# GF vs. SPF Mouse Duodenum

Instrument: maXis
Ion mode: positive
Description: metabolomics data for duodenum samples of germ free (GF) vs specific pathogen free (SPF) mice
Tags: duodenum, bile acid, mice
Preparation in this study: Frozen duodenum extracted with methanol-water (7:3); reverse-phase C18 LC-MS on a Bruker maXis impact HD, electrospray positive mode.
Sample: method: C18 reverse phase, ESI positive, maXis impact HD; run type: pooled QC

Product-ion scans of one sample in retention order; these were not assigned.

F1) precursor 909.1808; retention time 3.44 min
strong (>30%): 613.131 631.139
medium (5-30%): 279.092 280.092 595.123 614.133 616.126 632.136 633.085 633.126

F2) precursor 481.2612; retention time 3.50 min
strong (>30%): 481.258
medium (5-30%): 183.952 237.909 285.766 299.086 315.218 321.895 341.280 363.180 414.209

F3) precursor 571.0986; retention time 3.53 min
strong (>30%): 301.073
medium (5-30%): 135.036 146.072 156.014 271.031 293.016 293.152 302.077 321.175 345.002

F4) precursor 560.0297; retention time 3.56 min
strong (>30%): 271.032 293.014
medium (5-30%): 156.016 272.035
weak (<5%): 272.092 273.027 294.013 308.976 311.024 363.012

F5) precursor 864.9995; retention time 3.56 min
strong (>30%): 594.973
medium (5-30%): 481.967 592.981 593.969 595.973 596.977 597.974 612.988 613.987 614.987

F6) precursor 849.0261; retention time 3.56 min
strong (>30%): 308.989 579.009
medium (5-30%): 117.031 271.030 293.009 307.153 310.982 463.503 597.012 599.021

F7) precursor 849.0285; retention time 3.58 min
strong (>30%): 308.990 597.013
medium (5-30%): 156.013 271.035 272.033 293.016 309.992 578.999 581.003 598.996

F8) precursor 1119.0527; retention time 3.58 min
strong (>30%): 579.001 597.012
medium (5-30%): 271.034 308.991 314.991 580.002 598.013 599.007 601.000 849.022

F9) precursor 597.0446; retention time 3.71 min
strong (>30%): 184.010 299.026
medium (5-30%): 148.053 183.844 185.013 281.998 300.030 301.016 413.166 429.020

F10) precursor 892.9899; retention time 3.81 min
strong (>30%): 156.014 285.022 287.018 307.009 624.987 625.987 626.988
medium (5-30%): 286.024 476.983 485.005

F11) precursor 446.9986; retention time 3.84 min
strong (>30%): 156.016 285.020 287.021 342.974 358.989 359.990 376.998 378.993
medium (5-30%): 157.014 378.001

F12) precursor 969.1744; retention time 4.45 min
strong (>30%): 659.100 660.101
medium (5-30%): 311.080 312.086 333.061 334.064 355.043 513.065 661.097
weak (<5%): 665.072

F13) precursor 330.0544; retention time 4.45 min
strong (>30%): 108.051 156.012 156.080 170.061 194.033 195.972 218.019 230.047 311.082 312.088

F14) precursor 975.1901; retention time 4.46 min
strong (>30%): 355.044
medium (5-30%): 311.080 333.064 356.048 357.045 659.095 665.116
weak (<5%): 334.067 660.096 663.096

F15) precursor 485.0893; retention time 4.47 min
strong (>30%): 156.081 311.082 312.077 367.039 385.050
medium (5-30%): 156.015 249.788 313.083 349.028 386.056

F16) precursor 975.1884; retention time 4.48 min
strong (>30%): 355.045
medium (5-30%): 311.076 333.060 356.045 357.044 661.099
weak (<5%): 358.033 659.104 666.107 681.089

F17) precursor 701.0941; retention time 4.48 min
strong (>30%): 333.063 355.044
medium (5-30%): 311.081 334.074 335.060 356.047 357.042 385.059 391.022 659.092

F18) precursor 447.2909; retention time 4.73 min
strong (>30%): 447.293
medium (5-30%): 119.000 174.984 204.938 226.886 272.112 304.120 304.838 320.965 324.246

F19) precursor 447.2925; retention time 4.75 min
strong (>30%): 447.292
medium (5-30%): 137.098 206.877 283.181 291.924 317.906 324.837 337.205 364.818 373.238

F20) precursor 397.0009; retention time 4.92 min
strong (>30%): 169.064 204.036 220.028 222.022
medium (5-30%): 142.057 168.060 191.037 205.043 206.030 223.025

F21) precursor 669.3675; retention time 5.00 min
strong (>30%): 278.192
medium (5-30%): 233.135 279.194
weak (<5%): 149.098 234.140 250.810 280.196 400.875 532.159 580.262

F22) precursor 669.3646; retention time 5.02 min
strong (>30%): 278.190
medium (5-30%): 233.133 258.055 279.197
weak (<5%): 106.082 123.096 165.148 181.132 205.026 277.808

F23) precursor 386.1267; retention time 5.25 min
strong (>30%): 229.111 230.115 231.126
medium (5-30%): 106.071 154.947 156.016 181.052 196.106 197.062 320.148

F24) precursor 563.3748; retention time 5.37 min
strong (>30%): 563.371
medium (5-30%): 129.061 214.945 237.989 295.867 307.826 431.057 458.951 522.995 547.189

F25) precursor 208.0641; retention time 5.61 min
strong (>30%): 84.973 91.066 93.078 149.093 180.080 183.026 184.114 185.124
medium (5-30%): 98.979 176.973

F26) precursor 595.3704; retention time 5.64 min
strong (>30%): 322.104
medium (5-30%): 258.914 266.982 269.052 296.250 321.100 323.107 340.117 356.281 384.076

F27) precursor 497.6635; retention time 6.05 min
strong (>30%): 341.099
medium (5-30%): 268.099 269.101 327.086 328.087 340.100 342.100 343.098 370.073 386.068

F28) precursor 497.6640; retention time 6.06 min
strong (>30%): 268.096 341.098
medium (5-30%): 333.101 337.125 342.100 343.104 368.081 370.069 386.070 450.065

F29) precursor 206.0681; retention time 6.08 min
strong (>30%): 184.114
medium (5-30%): 97.998 121.071 123.090 131.093 132.881 168.096 169.214 179.017 190.057

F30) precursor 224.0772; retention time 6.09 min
strong (>30%): 81.044 98.955 154.070 169.090 172.039 172.994 179.978 203.070 212.105 213.053

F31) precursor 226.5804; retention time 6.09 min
strong (>30%): 98.003 104.116 128.070 132.007 155.079 184.119 185.121 186.064 204.073 212.109

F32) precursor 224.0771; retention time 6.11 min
strong (>30%): 77.909 93.082 129.062 158.941 180.096 184.117 201.865 207.038 212.071 212.109

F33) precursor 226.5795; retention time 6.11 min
strong (>30%): 95.056 98.000 98.995 151.117 172.947 184.116 184.146 197.081 204.065 212.109

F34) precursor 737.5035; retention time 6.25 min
strong (>30%): 737.503
medium (5-30%): 185.078 304.105 314.904 335.069 336.114 390.220 507.182 609.832 672.994

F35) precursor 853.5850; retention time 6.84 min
strong (>30%): 853.581
medium (5-30%): 117.098 175.150 233.211 293.152 411.132 608.969 845.347 849.756 851.107

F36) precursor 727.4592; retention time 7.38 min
strong (>30%): 727.459
medium (5-30%): 174.885 251.822 353.200 376.780 402.784 459.016 592.948 635.407 723.498

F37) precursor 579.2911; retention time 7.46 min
strong (>30%): 301.142
medium (5-30%): 137.032 182.999 212.012 297.075 299.238 302.143 304.175 307.258 325.224

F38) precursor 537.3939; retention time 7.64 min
strong (>30%): 537.392
medium (5-30%): 80.962 110.026 167.085 211.041 218.872 255.214 282.112 290.067 451.192

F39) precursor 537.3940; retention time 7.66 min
strong (>30%): 537.394
medium (5-30%): 114.074 164.939 221.142 250.149 291.069 345.195 351.860 352.248 455.183

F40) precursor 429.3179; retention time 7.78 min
strong (>30%): 429.318
medium (5-30%): 139.118 217.151 250.033 253.176 265.717 268.097 283.268 311.260 312.197

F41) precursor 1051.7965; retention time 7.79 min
strong (>30%): 537.392 538.397
medium (5-30%): 293.210 310.871 381.416 390.193 396.909 539.184 539.392 968.277

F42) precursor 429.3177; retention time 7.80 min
strong (>30%): 429.320
medium (5-30%): 141.132 148.129 185.051 190.008 215.089 284.893 285.706 329.180 345.247

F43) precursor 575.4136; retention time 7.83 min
strong (>30%): 575.414
medium (5-30%): 103.034 117.964 270.773 309.146 321.240 344.221 350.314 386.250 425.107

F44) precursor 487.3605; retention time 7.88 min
strong (>30%): 487.359
medium (5-30%): 197.117 217.075 243.160 315.211 321.243 357.437 419.170 428.144 454.258

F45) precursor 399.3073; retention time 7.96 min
strong (>30%): 399.308
medium (5-30%): 128.994 209.151 225.105 237.968 280.099 296.291 351.226 371.274 393.077

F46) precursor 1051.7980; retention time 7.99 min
strong (>30%): 537.390 538.396
medium (5-30%): 142.951 205.074 447.240 459.131 509.859 535.342 538.863 539.400

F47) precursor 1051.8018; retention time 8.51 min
strong (>30%): 537.393 538.400
medium (5-30%): 513.488 539.391
weak (<5%): 115.029 353.270 425.504 496.682 519.909 676.739

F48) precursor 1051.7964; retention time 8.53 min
strong (>30%): 537.393
medium (5-30%): 254.025 537.471 538.331 538.397 538.506 539.397 540.383
weak (<5%): 190.957 412.367

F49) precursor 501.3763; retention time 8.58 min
strong (>30%): 501.371
medium (5-30%): 256.263 263.205 357.238 365.114 386.276 422.981 441.236 476.191 499.352

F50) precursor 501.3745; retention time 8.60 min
strong (>30%): 501.374
medium (5-30%): 159.019 164.933 187.977 221.023 290.076 315.949 390.801 395.832 499.094

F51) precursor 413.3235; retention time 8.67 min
strong (>30%): 413.325
medium (5-30%): 111.053 175.158 186.987 194.880 205.952 213.143 259.081 323.946 355.258

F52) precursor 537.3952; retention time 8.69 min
strong (>30%): 537.394
medium (5-30%): 137.019 161.071 163.983 178.967 281.128 312.388 441.211 497.284
weak (<5%): 436.274

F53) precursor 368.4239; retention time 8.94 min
strong (>30%): 324.325 368.428
medium (5-30%): 95.095 117.068 157.108 173.136 184.195 207.066 284.309 325.330

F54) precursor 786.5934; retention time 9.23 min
strong (>30%): 184.076
medium (5-30%): 87.052 146.985 185.079 244.218 264.274 272.936 273.028 413.098 661.335

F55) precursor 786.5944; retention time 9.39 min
strong (>30%): 184.078
medium (5-30%): 117.100 264.849 284.812 397.138 399.340 433.346 447.303 784.464 786.603

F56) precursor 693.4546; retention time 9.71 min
strong (>30%): 693.455
medium (5-30%): 126.107 172.107 184.080 357.167 437.207 483.359 505.350 691.445 691.496

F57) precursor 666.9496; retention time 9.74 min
strong (>30%): 87.054 145.091 203.135 258.162 261.170 313.195 371.166 397.226 417.257 665.444

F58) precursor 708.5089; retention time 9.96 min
strong (>30%): 184.074 495.268 551.330 552.332 607.390 608.395 663.458 664.453
medium (5-30%): 496.263 609.399

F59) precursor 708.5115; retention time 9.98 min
strong (>30%): 495.268 551.324 552.329 607.393 608.395 663.453 664.455
medium (5-30%): 184.076 553.333 609.414

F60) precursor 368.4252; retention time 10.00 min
strong (>30%): 324.325 368.424
medium (5-30%): 95.097 100.085 101.064 105.098 184.175 215.039 279.341 325.333

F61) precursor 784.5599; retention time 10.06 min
strong (>30%): 124.093
medium (5-30%): 117.098 125.088 184.075 215.146 255.770 273.186 292.225 367.183 663.455

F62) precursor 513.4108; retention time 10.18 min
strong (>30%): 513.412
medium (5-30%): 162.912 175.032 254.903 282.208 318.785 366.894 375.214 427.815 511.292

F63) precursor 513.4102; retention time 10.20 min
strong (>30%): 513.413
medium (5-30%): 88.088 109.111 193.083 229.074 283.286 371.236 399.233 426.805 469.312

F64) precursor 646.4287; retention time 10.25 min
strong (>30%): 646.422
medium (5-30%): 177.121 190.905 258.812 308.820 322.227 330.150 336.990 349.266 481.120

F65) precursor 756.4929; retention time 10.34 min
strong (>30%): 81.042 158.131 184.076 203.132 261.167 287.187 592.502 756.493
medium (5-30%): 264.183 360.748

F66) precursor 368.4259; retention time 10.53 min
strong (>30%): 324.327 368.425
medium (5-30%): 95.060 109.109 111.120 143.130 183.211 184.184 184.889 336.301

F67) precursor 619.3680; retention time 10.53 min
strong (>30%): 619.369
medium (5-30%): 179.084 284.818 435.780 573.364 615.580 616.584 617.443 617.475 617.578

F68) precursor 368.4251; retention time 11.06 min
strong (>30%): 368.423
medium (5-30%): 171.995 184.171 184.893 243.145 309.171 324.326 325.328 329.198 333.286

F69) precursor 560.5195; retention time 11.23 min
strong (>30%): 560.516
medium (5-30%): 106.970 176.064 252.980 269.998 307.153 363.256 417.257 435.099 557.504

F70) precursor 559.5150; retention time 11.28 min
strong (>30%): 559.517
medium (5-30%): 144.088 200.988 241.044 284.816 289.126 423.289 515.336 521.924 557.447

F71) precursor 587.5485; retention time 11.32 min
strong (>30%): 587.549
medium (5-30%): 132.995 135.006 162.097 176.104 216.921 218.907 294.170 312.320 447.286

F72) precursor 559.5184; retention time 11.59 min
strong (>30%): 559.518
medium (5-30%): 120.995 191.177 255.094 301.138 324.046 331.358 345.195 527.178 557.372

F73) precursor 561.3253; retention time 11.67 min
strong (>30%): 559.379 559.515 561.324
medium (5-30%): 90.985 121.002 135.009 178.043 222.981 442.169 515.324

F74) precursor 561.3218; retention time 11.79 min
strong (>30%): 559.379 559.514 561.326
medium (5-30%): 135.006 163.009 201.998 281.007 289.136 349.069 374.195

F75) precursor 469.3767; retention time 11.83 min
strong (>30%): 87.125 104.988 185.896 287.172 339.688 396.161 413.207 453.369 467.537 469.378

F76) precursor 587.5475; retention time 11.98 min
strong (>30%): 587.546
medium (5-30%): 90.984 176.070 216.921 269.065 290.964 311.012 318.169 325.232 583.898

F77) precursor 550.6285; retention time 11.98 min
strong (>30%): 550.623
medium (5-30%): 128.958 133.087 135.013 157.093 161.020 242.210 242.284 284.825 416.231

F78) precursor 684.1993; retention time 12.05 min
strong (>30%): 221.087 225.043 341.017 355.072 359.031 429.089
medium (5-30%): 299.061 310.921 356.072 357.066

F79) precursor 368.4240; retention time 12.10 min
strong (>30%): 368.424
medium (5-30%): 106.962 177.076 183.189 239.156 324.324 325.334
weak (<5%): 198.992 216.943 321.164

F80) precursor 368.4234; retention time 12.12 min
strong (>30%): 324.322 368.421
medium (5-30%): 58.029 81.077 83.094 111.127 126.976 179.171 242.177 257.722

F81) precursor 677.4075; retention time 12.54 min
strong (>30%): 677.405
medium (5-30%): 162.059 177.020 218.921 271.169 407.232 551.336 552.333 608.382 675.437

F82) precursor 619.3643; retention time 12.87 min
strong (>30%): 616.587 619.362
medium (5-30%): 119.018 155.072 229.987 260.947 371.846 478.864 510.543 617.415

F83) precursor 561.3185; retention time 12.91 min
strong (>30%): 559.376 559.513 561.323
medium (5-30%): 163.003 209.886 282.280 310.306 329.191 358.149 455.014

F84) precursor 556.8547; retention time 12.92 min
strong (>30%): 89.068 128.159 133.089 148.986 216.926 226.952 260.954 314.966 539.333 554.359

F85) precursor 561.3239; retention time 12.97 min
strong (>30%): 559.382 559.515 561.326
medium (5-30%): 166.136 261.143 264.869 299.297 411.218 515.321 559.426

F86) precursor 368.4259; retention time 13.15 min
strong (>30%): 324.327 368.426
medium (5-30%): 325.322
weak (<5%): 80.961 91.064 106.072 107.972 166.167 184.984 230.137

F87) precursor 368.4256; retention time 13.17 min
strong (>30%): 324.327 368.425
medium (5-30%): 109.109 186.895 213.010 235.262 325.334
weak (<5%): 185.893 195.186 354.326

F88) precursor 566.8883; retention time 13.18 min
strong (>30%): 226.954
medium (5-30%): 90.986 158.971 180.006 225.990 267.028 282.293 314.870 406.928 445.209

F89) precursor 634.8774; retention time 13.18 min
strong (>30%): 226.954
medium (5-30%): 87.021 90.986 158.969 162.059 176.068 203.056 348.992 362.926 371.184

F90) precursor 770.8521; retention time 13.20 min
strong (>30%): 226.953
medium (5-30%): 147.057 158.972 227.958 228.963 294.939 359.994 362.928 430.917 498.907

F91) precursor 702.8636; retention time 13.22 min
strong (>30%): 226.954
medium (5-30%): 86.069 90.983 158.968 175.135 184.081 226.987 294.941 362.927 430.914

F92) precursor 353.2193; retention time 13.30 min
strong (>30%): 148.093 230.141
medium (5-30%): 50.075 108.063 124.092 149.095 231.137 253.085 295.170 326.850
